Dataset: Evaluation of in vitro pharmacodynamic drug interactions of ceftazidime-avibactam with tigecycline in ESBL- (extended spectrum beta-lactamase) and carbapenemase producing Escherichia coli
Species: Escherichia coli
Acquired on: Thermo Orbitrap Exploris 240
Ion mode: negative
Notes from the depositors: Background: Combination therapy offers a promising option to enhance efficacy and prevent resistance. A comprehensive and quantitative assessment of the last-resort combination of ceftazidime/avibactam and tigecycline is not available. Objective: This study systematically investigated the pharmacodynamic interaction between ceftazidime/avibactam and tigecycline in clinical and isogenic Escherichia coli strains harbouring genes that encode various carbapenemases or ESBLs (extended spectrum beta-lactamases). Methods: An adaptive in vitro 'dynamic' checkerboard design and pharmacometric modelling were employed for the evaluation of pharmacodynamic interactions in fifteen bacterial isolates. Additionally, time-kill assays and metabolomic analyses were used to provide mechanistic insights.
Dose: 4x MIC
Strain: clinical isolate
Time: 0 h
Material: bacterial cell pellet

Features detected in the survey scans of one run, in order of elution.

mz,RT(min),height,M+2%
119.062,1.51,9.5e4,-
221.104,1.51,7.9e4,-
415.307,1.51,7.4e4,-
168.103,1.52,2.5e5,-
270.208,1.52,2.2e5,-
61.989,1.52,7.9e4,-
700.487,1.53,1.0e6,-
66.010,1.53,8.9e5,-
236.096,1.53,7.1e5,-
185.118,1.53,5.8e5,-
69.009,1.53,4.9e5,-
241.181,1.53,4.3e5,-
215.165,1.53,2.7e5,-
239.129,1.53,2.6e5,-
295.155,1.53,2.1e5,-
98.025,1.53,1.8e5,-
120.020,1.53,1.5e5,-
249.153,1.53,1.4e5,-
337.206,1.53,1.4e5,-
229.181,1.53,1.4e5,-
87.009,1.53,1.2e5,-
469.365,1.53,1.2e5,-
687.980,1.54,8.5e5,-
83.058,1.54,8.4e5,-
701.995,1.54,6.2e5,-
759.517,1.54,4.4e5,-
771.518,1.54,4.4e5,-
743.486,1.54,4.0e5,-
80.055,1.54,3.7e5,-
211.134,1.54,2.1e5,-
85.949,1.54,1.9e5,-
355.195,1.54,1.4e5,-
141.092,1.54,1.3e5,-
72.993,1.54,1.2e5,-
107.044,1.55,2.1e6,-
733.502,1.55,1.6e6,14
109.041,1.55,1.5e6,-
91.030,1.55,1.4e6,-
79.944,1.55,1.4e6,-
130.041,1.55,1.2e6,-
165.023,1.55,1.0e6,-
120.057,1.55,8.7e5,-
124.052,1.55,8.4e5,-
65.999,1.55,5.9e5,-
67.030,1.55,5.8e5,-
845.657,1.55,4.6e5,-
731.486,1.55,4.3e5,-
97.041,1.55,4.1e5,-
761.532,1.55,3.3e5,-
79.030,1.55,2.9e5,-
705.471,1.55,2.5e5,-
341.180,1.55,2.5e5,-
279.160,1.55,2.2e5,-
309.175,1.55,2.2e5,-
689.441,1.55,1.8e5,-
235.098,1.55,1.4e5,-
728.011,1.55,1.3e5,-
285.207,1.55,9.6e4,-
281.143,1.55,8.6e4,-
61.995,1.55,8.0e4,-
763.513,1.56,1.2e6,13
255.124,1.56,1.2e6,-
201.000,1.56,9.8e5,-
789.528,1.56,9.3e5,-
665.440,1.56,8.6e5,-
761.497,1.56,8.4e5,-
686.972,1.56,5.3e5,-
645.450,1.56,5.0e5,-
671.465,1.56,3.3e5,-
277.145,1.56,3.1e5,-
663.423,1.56,2.7e5,-
707.493,1.56,2.6e5,-
680.470,1.56,2.4e5,-
327.164,1.56,2.2e5,-
673.481,1.56,1.8e5,-
787.512,1.56,1.3e5,-
193.087,1.56,9.4e4,-
182.989,1.56,9.3e4,-
269.140,1.57,1.6e6,-
459.206,1.57,9.9e5,-
735.482,1.57,9.5e5,-
701.493,1.57,8.3e5,-
206.960,1.57,6.3e5,-
201.150,1.57,4.6e5,-
713.494,1.57,4.5e5,-
79.615,1.57,3.8e5,-
499.237,1.57,3.7e5,-
79.391,1.57,3.7e5,-
285.135,1.57,3.4e5,-
273.134,1.57,3.3e5,-
740.523,1.57,3.1e5,-
213.150,1.57,3.1e5,-
256.192,1.57,2.3e5,-
183.139,1.57,2.1e5,-
75.009,1.57,1.2e5,-
112.986,1.58,2.3e6,-
177.092,1.58,2.0e6,-
76.500,1.58,1.9e6,-
203.869,1.58,1.9e6,-
125.900,1.58,1.6e6,-
130.931,1.58,1.6e6,-
194.974,1.58,1.6e6,-
181.018,1.58,1.5e6,-
449.232,1.58,1.5e6,-
634.445,1.58,1.5e6,11
205.867,1.58,1.4e6,-
85.030,1.58,1.4e6,-
187.134,1.58,1.3e6,-
200.093,1.58,1.2e6,-
125.899,1.58,1.1e6,-
691.511,1.58,9.6e5,-
103.957,1.58,9.5e5,-
266.074,1.58,9.1e5,-
377.164,1.58,8.9e5,-
207.012,1.58,8.5e5,-
227.129,1.58,8.4e5,-
196.972,1.58,8.2e5,-
216.994,1.58,8.0e5,-
728.523,1.58,7.4e5,-
351.185,1.58,7.1e5,-
704.487,1.58,6.7e5,-
169.087,1.58,6.5e5,-
251.059,1.58,6.0e5,-
101.024,1.58,5.8e5,-
127.897,1.58,5.7e5,-
294.870,1.58,5.6e5,-
632.429,1.58,5.5e5,-
658.443,1.58,4.9e5,-
163.077,1.58,4.8e5,-
259.109,1.58,4.7e5,-
712.492,1.58,4.7e5,-
76.611,1.58,4.6e5,-
294.800,1.58,4.6e5,-
237.113,1.58,4.4e5,-
105.955,1.58,4.3e5,-
257.140,1.58,4.3e5,-
292.872,1.58,4.3e5,-
241.145,1.58,4.0e5,-
159.103,1.58,4.0e5,-
213.113,1.58,3.9e5,-
732.518,1.58,3.8e5,-
371.117,1.58,3.8e5,-
277.123,1.58,3.7e5,-
321.138,1.58,3.7e5,-
203.940,1.58,3.7e5,-
199.098,1.58,3.5e5,-
379.217,1.58,3.4e5,-
241.031,1.58,3.3e5,-
199.953,1.58,3.2e5,-
187.098,1.58,3.2e5,-
334.778,1.58,3.2e5,-
676.492,1.58,3.1e5,-
205.087,1.58,3.0e5,-
275.140,1.58,3.0e5,-
730.502,1.58,2.9e5,-
229.145,1.58,2.9e5,-
338.774,1.58,2.8e5,-
267.091,1.58,2.8e5,-
758.533,1.58,2.8e5,-
685.462,1.58,2.8e5,-
730.539,1.58,2.7e5,-
731.506,1.58,2.7e5,-
675.478,1.58,2.6e5,-
217.145,1.58,2.4e5,-
201.113,1.58,2.3e5,-
239.970,1.58,2.3e5,-
227.984,1.58,2.3e5,-
221.118,1.58,2.2e5,-
187.075,1.58,2.2e5,-
205.937,1.58,2.2e5,-
171.958,1.58,2.0e5,-
243.124,1.58,2.0e5,-
143.071,1.58,2.0e5,-
225.150,1.58,1.9e5,-
156.912,1.58,1.7e5,-
201.951,1.58,1.6e5,-
243.160,1.58,1.6e5,-
245.140,1.58,1.4e5,-
71.014,1.58,1.4e5,-
225.113,1.58,1.4e5,-
68.025,1.58,1.3e5,-
299.161,1.58,1.3e5,-
648.460,1.58,1.2e5,-
710.476,1.58,1.1e5,-
172.125,1.58,1.1e5,-
303.766,1.60,2.2e6,-
405.660,1.60,1.7e6,-
399.666,1.60,1.6e6,-
301.768,1.60,1.5e6,-
305.763,1.60,1.2e6,-
216.830,1.60,1.1e6,-
247.843,1.60,1.1e6,-
269.890,1.60,1.0e6,-
271.888,1.60,9.8e5,-
183.103,1.60,9.1e5,-
245.845,1.60,9.0e5,-
169.098,1.60,7.6e5,-
180.957,1.60,7.0e5,-
157.087,1.60,6.1e5,-
392.699,1.60,5.5e5,-
